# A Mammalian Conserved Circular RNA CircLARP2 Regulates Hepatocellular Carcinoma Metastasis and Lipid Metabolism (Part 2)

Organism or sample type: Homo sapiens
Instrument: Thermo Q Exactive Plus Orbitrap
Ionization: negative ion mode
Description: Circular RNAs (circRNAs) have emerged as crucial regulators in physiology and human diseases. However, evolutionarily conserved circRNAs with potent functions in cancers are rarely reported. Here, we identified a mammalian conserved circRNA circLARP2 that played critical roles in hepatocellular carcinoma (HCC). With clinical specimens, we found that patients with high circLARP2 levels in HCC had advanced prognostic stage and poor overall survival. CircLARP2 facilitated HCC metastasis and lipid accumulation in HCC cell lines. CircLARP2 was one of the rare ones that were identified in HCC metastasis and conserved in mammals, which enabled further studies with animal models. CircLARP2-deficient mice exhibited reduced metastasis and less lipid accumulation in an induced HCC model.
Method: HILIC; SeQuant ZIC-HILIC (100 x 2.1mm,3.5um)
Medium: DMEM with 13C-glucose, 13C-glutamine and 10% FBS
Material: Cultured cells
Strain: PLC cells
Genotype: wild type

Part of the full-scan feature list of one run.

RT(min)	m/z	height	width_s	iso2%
6.71	126.930	2.0e5	2	-
6.71	604.429	1.9e5	2	-
6.71	337.267	1.9e5	3	-
6.71	160.935	1.1e6	2	-
6.71	365.191	1.1e6	2	-
6.71	265.266	1.0e6	2	-
6.71	369.205	1.0e6	2	30
6.71	269.280	9.2e5	2	26
6.71	356.160	8.8e5	3	-
6.71	469.284	8.7e5	8	-
6.71	391.208	8.2e5	2	-
6.71	371.153	7.8e5	3	-
6.71	400.155	7.7e5	2	11
6.71	117.919	6.5e5	4	-
6.71	263.260	6.1e5	2	-
6.71	459.195	6.0e5	3	-
6.71	363.185	5.9e5	3	-
6.71	554.382	5.5e5	3	19
6.71	102.938	5.0e5	4	-
6.71	594.396	4.6e5	2	16
6.71	610.390	4.3e5	2	-
6.71	557.392	4.2e5	3	-
6.71	353.164	3.3e5	2	-
6.71	335.261	3.3e5	2	-
6.71	261.253	3.1e5	2	-
6.71	333.254	2.9e5	2	-
6.71	559.399	2.7e5	3	-
6.71	571.440	2.6e5	3	-
6.71	595.170	2.5e5	4	-
6.71	622.430	2.5e5	2	-
6.71	401.241	2.4e5	2	-
6.71	361.178	2.2e5	3	-
6.71	391.288	2.1e5	14	-
6.71	410.189	2.1e5	2	-
6.71	412.196	2.0e5	3	-
6.71	383.193	1.9e5	4	-
6.71	381.187	1.9e5	3	-
6.71	624.437	1.9e5	2	-
6.71	567.426	1.9e5	3	-
6.71	414.202	1.8e5	2	-
6.71	471.235	1.7e5	3	-
6.72	403.163	6.2e5	4	-
6.72	527.182	4.7e5	3	-
6.72	625.439	1.7e5	3	55
6.72	471.150	3.0e5	4	50
6.72	864.560	2.0e5	5	-
6.73	148.061	7.1e5	5	-
6.74	539.138	1.7e5	3	-
6.74	747.519	4.2e5	38	-
6.74	299.259	4.0e5	3	-
6.74	490.330	2.0e5	3	-
6.74	663.158	1.7e5	3	-
6.75	190.928	7.4e5	3	-
6.75	520.910	7.2e5	1	-
6.75	396.891	7.0e5	2	-
6.75	328.903	6.8e5	2	-
6.75	306.919	5.7e5	2	-
6.75	146.923	4.9e5	3	-
6.75	402.894	4.6e5	2	-
6.75	588.897	3.8e5	1	-
6.75	266.919	3.8e5	2	-
6.75	394.890	3.3e5	2	-
6.75	201.859	3.2e5	29	-
6.75	194.924	3.2e5	3	-
6.75	374.906	3.1e5	2	-
6.75	326.903	2.9e5	2	-
6.75	330.899	2.7e5	2	-
6.75	398.886	2.6e5	2	-
6.75	464.878	2.5e5	2	-
6.75	442.894	2.4e5	2	-
6.75	148.919	2.3e5	3	-
6.75	470.881	2.1e5	2	-
6.75	362.938	1.9e5	2	-
6.75	240.929	1.8e5	3	-
6.75	258.916	1.8e5	2	-
6.75	342.872	1.8e5	2	-
6.75	102.933	1.8e5	2	-
6.75	538.869	1.7e5	2	-
6.75	510.882	1.7e5	2	-
6.75	308.916	1.6e5	2	-
6.75	192.929	7.6e5	2	-
6.75	334.906	5.3e5	2	-
6.75	260.916	3.4e5	2	-
6.76	230.869	1.8e5	9	-
6.77	497.166	3.3e5	5	-
6.77	419.230	3.6e5	4	-
6.77	487.217	2.1e5	4	-
6.78	430.183	2.1e5	4	-
6.79	468.182	2.2e5	4	-
6.79	662.422	9.8e5	2	-
6.79	400.148	8.7e5	2	27
6.79	553.198	8.6e5	4	-
6.79	393.214	8.5e5	1	-
6.79	289.275	8.1e5	3	-
6.79	395.220	7.7e5	2	-
6.79	160.935	7.3e5	3	-
6.79	199.851	7.1e5	4	-
6.79	646.427	6.8e5	2	28
6.79	379.179	6.5e5	1	-
6.79	423.327	6.2e5	2	-
